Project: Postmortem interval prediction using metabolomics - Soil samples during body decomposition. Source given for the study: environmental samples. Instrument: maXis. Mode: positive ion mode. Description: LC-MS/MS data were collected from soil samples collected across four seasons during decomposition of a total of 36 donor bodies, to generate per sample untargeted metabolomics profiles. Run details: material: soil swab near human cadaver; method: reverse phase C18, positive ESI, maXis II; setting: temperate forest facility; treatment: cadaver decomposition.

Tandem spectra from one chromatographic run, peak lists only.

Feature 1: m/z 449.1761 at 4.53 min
[449.1770, 100] [333.1095, 8] [233.0737, 7] [261.1073, 7] [447.2262, 6] [433.2643, 5] [291.1478, 5] [432.3072, 5] [447.1868, 5] [411.1086, 5]

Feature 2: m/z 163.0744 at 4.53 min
[163.0776, 100] [105.0316, 31] [104.9972, 6]

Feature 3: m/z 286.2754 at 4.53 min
[286.2750, 100] [170.1600, 12] [275.1638, 12] [223.1577, 11] [235.0953, 11] [233.2358, 11] [172.0067, 11] [205.1911, 11] [251.2232, 10] [262.0060, 10]

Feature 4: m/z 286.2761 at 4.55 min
[107.0902, 100] [139.1082, 100] [175.0945, 100] [187.1319, 100] [156.1564, 89] [208.0949, 87] [251.1572, 81] [125.0541, 80] [218.0878, 80] [267.1948, 76]

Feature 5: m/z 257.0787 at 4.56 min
[257.0766, 100] [239.1220, 22] [241.2006, 17] [163.0695, 16] [164.0828, 15] [239.1700, 15] [99.0745, 13] [105.0249, 12] [238.1577, 12] [209.1424, 12]

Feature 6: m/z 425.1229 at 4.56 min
[163.0825, 100] [169.1289, 71] [267.0558, 70] [237.0506, 65] [180.9850, 62] [423.1924, 57] [242.0957, 53] [193.0901, 52] [373.1300, 52] [380.2773, 51]

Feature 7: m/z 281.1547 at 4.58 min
[211.0737, 100] [107.0515, 62] [133.0641, 48] [187.1045, 47] [139.1053, 44] [199.0735, 42] [262.1300, 42] [195.0816, 40] [275.0782, 38] [239.1144, 37]

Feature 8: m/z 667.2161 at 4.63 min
[353.0985, 100] [337.1053, 65] [354.1035, 20] [338.1218, 14] [326.2180, 9] [351.2157, 7] [665.3912, 4] [177.0624, 4] [664.3587, 4] [665.3156, 4]

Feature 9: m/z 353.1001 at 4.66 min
[351.2073, 100] [351.2914, 85] [263.2298, 39] [229.1420, 38] [235.0579, 38] [294.2390, 38] [246.8513, 36] [141.9614, 34] [198.1095, 34] [199.0553, 33]

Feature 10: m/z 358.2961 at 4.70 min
[358.2914, 100] [163.0779, 27] [228.1853, 12] [160.9872, 8] [327.0695, 7] [283.2609, 7] [226.1108, 7] [81.0674, 7] [143.0620, 6] [322.2586, 6]

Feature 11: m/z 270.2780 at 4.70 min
[123.1179, 100] [208.1968, 56] [251.2019, 54] [254.2512, 53] [167.1066, 52] [121.0558, 45] [261.0667, 42] [229.2173, 38] [265.0596, 35] [137.1214, 33]

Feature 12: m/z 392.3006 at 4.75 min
[198.1843, 100] [199.1872, 25] [375.2387, 24] [390.2327, 18] [337.1627, 13] [238.1574, 10] [276.1070, 10] [355.1979, 10] [162.1288, 9] [250.1429, 8]

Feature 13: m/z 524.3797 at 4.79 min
[198.1858, 100] [524.3852, 48] [241.1763, 13] [521.3395, 10] [313.1687, 10] [454.9443, 7] [300.2486, 7] [223.0767, 6] [365.1238, 6] [101.0929, 6]

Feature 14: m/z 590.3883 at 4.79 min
[590.3874, 100] [300.2891, 5] [337.1058, 5] [245.1431, 4] [274.2983, 2] [89.0560, 2] [125.0650, 2] [365.1425, 2] [107.0873, 2] [261.1695, 2]

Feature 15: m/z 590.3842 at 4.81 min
[590.3851, 100] [393.2022, 5] [588.3741, 4] [300.2908, 4] [177.0937, 4] [227.1519, 4] [338.1001, 4] [353.2081, 4] [365.1364, 4] [337.0854, 4]

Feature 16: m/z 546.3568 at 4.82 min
[337.1035, 100] [300.2891, 19] [233.0839, 15] [338.1134, 14] [546.3640, 14] [301.2923, 9] [543.2854, 4] [349.1049, 4] [544.4050, 4] [212.1133, 3]

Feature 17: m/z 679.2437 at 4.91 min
[365.1343, 100] [337.1052, 47] [366.1376, 28] [338.1081, 11] [335.0930, 8] [677.4210, 6] [365.0413, 5] [677.3808, 4]

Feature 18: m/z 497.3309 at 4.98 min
[171.1392, 100] [261.1096, 13] [497.3300, 8] [495.2681, 5] [495.2212, 5] [495.1509, 5] [482.3517, 4] [171.0899, 4] [167.1120, 4] [133.0894, 4]

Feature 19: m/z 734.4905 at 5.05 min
[171.1409, 100] [734.4990, 63] [731.4266, 30] [731.3636, 22] [732.3651, 17] [303.1398, 16] [237.1696, 16] [294.1313, 16] [365.1151, 16] [212.0981, 15]

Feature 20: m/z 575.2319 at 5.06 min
[337.1062, 100] [365.1400, 60] [261.1124, 47] [338.1110, 30] [366.1405, 16] [365.0777, 16] [262.1180, 11] [227.1330, 9] [573.3312, 8] [398.1871, 6]

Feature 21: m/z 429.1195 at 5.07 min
[429.1184, 100] [385.0979, 40] [193.0443, 26] [359.0729, 17] [386.0916, 10] [412.2447, 9] [365.1581, 9] [146.0744, 8] [325.0464, 7] [102.0250, 7]

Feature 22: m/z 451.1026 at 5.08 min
[451.1008, 100] [171.1414, 43] [449.2462, 40] [139.1112, 34] [326.0533, 28] [191.0913, 27] [247.0892, 25] [217.1003, 24] [221.0877, 24] [272.0748, 22]

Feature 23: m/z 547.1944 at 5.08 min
[337.1054, 100] [338.1094, 15] [233.0791, 10] [335.2218, 9] [338.0686, 5] [171.1305, 4] [545.3133, 4] [545.3639, 4] [213.1496, 4] [234.0672, 4]

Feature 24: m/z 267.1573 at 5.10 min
[267.1553, 100] [265.1379, 24] [133.0904, 18] [127.0632, 18] [98.0917, 16] [109.1038, 14] [141.0861, 14] [231.0016, 11] [137.0985, 11] [251.0737, 10]

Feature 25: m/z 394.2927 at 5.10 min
[394.2925, 100] [112.0395, 38] [392.2540, 17] [191.1855, 13] [198.1771, 12] [213.1057, 12] [181.1302, 11] [253.0967, 11] [189.0229, 11] [303.1030, 11]

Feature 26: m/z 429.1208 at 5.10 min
[410.3504, 100] [385.0965, 93] [171.1433, 85] [149.0659, 72] [426.3109, 72] [239.0598, 67] [102.0543, 66] [177.1124, 65] [426.3458, 61] [427.2680, 56]

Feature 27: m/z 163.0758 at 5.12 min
[163.0775, 100] [105.0117, 15] [106.0316, 9]

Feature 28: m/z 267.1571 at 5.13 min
[209.1963, 100] [105.0291, 93] [249.1778, 75] [113.0702, 68] [113.0993, 68] [263.0797, 67] [248.1653, 55] [195.1070, 45] [245.0668, 45] [125.0983, 43]

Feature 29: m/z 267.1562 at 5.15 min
[267.1562, 100] [252.2047, 19] [114.1042, 12] [251.2094, 11] [167.1023, 10] [217.0718, 10] [141.1218, 10] [161.0133, 10] [215.1881, 10] [249.2034, 10]

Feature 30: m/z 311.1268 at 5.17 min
[311.1302, 100] [293.2143, 33] [277.2186, 23] [291.1957, 19] [292.2309, 14] [170.1266, 13] [117.0690, 12] [292.2051, 11] [163.1103, 11] [223.0310, 10]

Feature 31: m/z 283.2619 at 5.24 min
[111.0790, 100] [139.1017, 94] [209.1829, 91] [265.2576, 91] [116.0668, 89] [227.2037, 82] [207.0993, 80] [205.1293, 78] [163.1401, 67] [91.0336, 66]

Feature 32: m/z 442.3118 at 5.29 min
[442.3137, 100] [233.0856, 8] [440.3733, 7] [376.6738, 4] [343.2073, 4] [439.3502, 4] [299.1178, 3] [279.0335, 3] [189.1006, 3] [119.0464, 3]

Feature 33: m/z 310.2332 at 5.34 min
[291.1934, 100] [308.2176, 53] [137.0958, 46] [190.1252, 46] [149.1281, 42] [253.1921, 40] [238.1442, 39] [187.1678, 37] [235.8017, 37] [255.0603, 36]

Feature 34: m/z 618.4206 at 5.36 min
[618.4141, 100] [616.4232, 9] [337.1072, 8] [304.0766, 5] [199.1743, 5] [173.0417, 5] [163.0738, 4] [294.2376, 4] [599.3779, 4] [262.1227, 4]

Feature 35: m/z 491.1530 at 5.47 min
[334.0944, 100] [149.0596, 28] [208.0975, 24] [475.1044, 22] [105.0341, 19] [371.0739, 11] [191.0707, 11] [335.1020, 11] [285.0614, 11] [476.1115, 9]

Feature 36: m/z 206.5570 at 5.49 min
[105.0322, 100] [197.0134, 28] [179.0031, 25] [160.9953, 17] [160.9693, 16] [106.0349, 15] [181.0198, 15] [168.9976, 14] [145.1012, 11] [155.0224, 10]

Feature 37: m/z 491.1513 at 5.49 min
[371.0825, 100] [105.0322, 80] [475.0993, 70] [149.0620, 70] [285.0625, 66] [334.0986, 46] [191.0711, 37] [488.3382, 37] [489.2548, 29] [489.3258, 29]

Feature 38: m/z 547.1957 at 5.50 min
[337.1051, 100] [338.1085, 28] [233.0750, 16] [545.3304, 7] [227.2027, 5] [339.1160, 5] [234.0814, 4] [545.3759, 4] [336.9845, 3] [209.0766, 3]

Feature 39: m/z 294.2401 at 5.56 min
[277.2231, 100] [99.0817, 58] [294.2403, 48] [253.2075, 37] [149.0974, 32] [194.1283, 32] [193.0916, 29] [149.0198, 27] [181.1371, 26] [166.0180, 26]

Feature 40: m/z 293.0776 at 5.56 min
[277.2154, 100] [293.0800, 96] [95.0709, 47] [149.0662, 36] [107.0833, 28] [275.1910, 28] [225.1129, 25] [149.0254, 23] [241.1721, 23] [196.1581, 22]

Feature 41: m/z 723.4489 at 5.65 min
[723.4445, 100] [408.1555, 3] [337.1118, 2] [338.1088, 2] [720.4729, 2] [199.1631, 2] [721.3284, 2] [721.4081, 2] [311.2281, 1] [365.1324, 1]

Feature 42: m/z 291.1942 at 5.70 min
[291.1907, 100] [191.1353, 3] [153.0844, 3] [193.1451, 3] [123.1180, 2] [127.0768, 2] [95.0914, 2] [235.0878, 2] [247.2216, 2] [153.1237, 2]

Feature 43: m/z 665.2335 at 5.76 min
[351.1192, 100] [337.1042, 80] [352.1212, 18] [338.1094, 15] [663.2986, 4] [663.4195, 4] [353.1349, 3]

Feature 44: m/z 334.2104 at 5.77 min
[149.0628, 100] [334.2134, 47] [294.1499, 12] [315.1232, 12] [267.0435, 12] [150.0643, 11] [273.1789, 9] [272.2131, 8] [226.2279, 7] [98.9848, 7]

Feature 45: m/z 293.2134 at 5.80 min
[293.2149, 100] [98.9813, 50] [277.2144, 48] [291.1925, 32] [119.0794, 28] [213.1143, 27] [277.1650, 27] [95.0847, 25] [96.0553, 23] [274.2045, 21]

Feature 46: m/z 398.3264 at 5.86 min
[398.3307, 100] [99.0862, 12] [170.1866, 12] [255.1862, 11] [238.1722, 11] [98.9785, 10] [333.1481, 10] [243.1817, 10] [327.1173, 10] [109.1034, 9]

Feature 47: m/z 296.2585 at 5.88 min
[279.2354, 100] [296.2543, 72] [280.2348, 39] [261.2195, 25] [279.1887, 17] [98.9867, 16] [243.1983, 15] [142.1273, 14] [221.1514, 13] [181.1294, 13]

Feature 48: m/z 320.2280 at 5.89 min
[320.2273, 100] [301.2156, 80] [318.2428, 25] [302.2046, 18] [301.1700, 7] [221.1939, 7] [304.1410, 6] [129.0449, 6] [163.1139, 5] [142.1186, 5]

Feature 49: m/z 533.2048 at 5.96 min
[503.1359, 100] [362.1273, 86] [163.0660, 71] [105.0341, 70] [504.1382, 36] [531.3108, 32] [160.9937, 31] [342.3051, 30] [503.0928, 29] [227.1934, 28]

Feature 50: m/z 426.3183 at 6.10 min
[426.3197, 100] [163.0781, 13] [424.3364, 13] [181.9960, 4] [255.1342, 3] [316.1244, 3] [287.1634, 3] [89.0581, 3] [302.2884, 2] [326.2315, 2]

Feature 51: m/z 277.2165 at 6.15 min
[105.0682, 100] [197.0075, 74] [171.0950, 71] [233.1269, 67] [180.1366, 59] [151.1196, 57] [171.1393, 57] [145.0987, 50] [151.0938, 49] [93.0732, 48]

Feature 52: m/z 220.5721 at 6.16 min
[163.0800, 100] [105.0326, 39] [163.0367, 25] [209.0206, 20] [215.0257, 19] [163.0117, 19] [213.0649, 14] [201.9436, 7] [164.0899, 5]

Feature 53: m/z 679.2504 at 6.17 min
[365.1352, 100] [337.1068, 30] [366.1414, 23] [338.1069, 7]

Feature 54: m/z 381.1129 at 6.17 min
[381.1077, 100] [362.3059, 36] [163.0553, 33] [363.3359, 33] [266.1614, 31] [229.1566, 29] [118.0833, 28] [379.2913, 26] [345.2183, 23] [228.1410, 22]

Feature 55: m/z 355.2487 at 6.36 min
[355.2496, 100] [163.0726, 39] [177.0947, 24] [119.0472, 11] [191.1115, 11] [331.3068, 8] [85.1010, 8] [178.0993, 8] [353.3701, 7] [117.0693, 7]

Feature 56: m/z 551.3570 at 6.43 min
[551.3552, 100] [227.2009, 18] [338.1068, 7] [227.1602, 4] [177.1112, 3] [549.3411, 3] [339.1071, 3] [337.0932, 3] [199.0978, 3] [465.2415, 2]

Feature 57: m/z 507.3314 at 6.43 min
[507.3297, 100] [227.2011, 12] [505.2661, 3] [421.2200, 3] [505.3250, 2] [381.1725, 2] [175.0827, 2] [320.1698, 1] [469.4642, 1] [183.0984, 1]

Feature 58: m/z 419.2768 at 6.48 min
[419.2752, 100] [163.0780, 16] [164.0773, 6] [227.2006, 5] [271.0796, 4] [227.1603, 4] [417.3873, 4] [169.0099, 3] [399.2437, 3] [401.1721, 3]

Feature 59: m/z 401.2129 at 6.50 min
[187.0245, 100] [215.0193, 58] [399.2688, 57] [169.0160, 56] [163.0766, 52] [271.0790, 46] [197.0040, 38] [243.0811, 34] [401.2147, 24] [141.0136, 19]

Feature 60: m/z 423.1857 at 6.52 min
[227.1991, 100] [421.2829, 88] [180.9890, 72] [365.1740, 62] [421.3679, 49] [235.0460, 47] [96.0854, 40] [100.1115, 34] [372.2148, 34] [407.3326, 33]
